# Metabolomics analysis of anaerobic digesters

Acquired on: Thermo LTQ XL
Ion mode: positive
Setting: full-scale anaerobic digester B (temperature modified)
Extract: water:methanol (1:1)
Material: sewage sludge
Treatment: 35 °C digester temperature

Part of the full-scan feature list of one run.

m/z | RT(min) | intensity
81.520 | 15.97 | 1.6e4
66.150 | 15.97 | 1.3e4
278.921 | 15.97 | 1.3e4
194.725 | 15.97 | 1.2e4
157.999 | 15.97 | 1.1e4
98.965 | 15.97 | 9.2e3
130.491 | 15.98 | 1.6e4
200.042 | 15.98 | 1.5e4
60.045 | 15.98 | 1.2e4
193.142 | 15.98 | 1.1e4
60.057 | 15.98 | 1.1e4
139.992 | 15.98 | 9.2e3
96.921 | 15.98 | 8.6e3
316.960 | 16.00 | 2.0e4
112.895 | 16.00 | 9.3e3
206.991 | 16.01 | 1.0e4
88.075 | 16.03 | 2.8e5
89.071 | 16.03 | 1.0e4
218.974 | 16.03 | 8.8e3
98.975 | 16.06 | 3.0e4
146.093 | 16.09 | 2.1e4
200.028 | 16.10 | 2.1e4
212.087 | 16.10 | 1.2e4
664.620 | 16.10 | 1.0e4
168.122 | 16.12 | 1.4e4
99.091 | 16.13 | 2.7e4
149.117 | 16.13 | 1.1e4
208.990 | 16.13 | 1.0e4
83.060 | 16.13 | 8.8e3
286.123 | 16.15 | 1.4e4
193.143 | 16.15 | 1.2e4
196.902 | 16.15 | 1.2e4
324.061 | 16.15 | 1.1e4
358.012 | 16.15 | 1.1e4
414.928 | 16.15 | 9.8e3
123.091 | 16.16 | 3.6e5
268.103 | 16.16 | 1.7e4
191.022 | 16.16 | 1.5e4
479.276 | 16.16 | 1.3e4
77.004 | 16.16 | 9.1e3
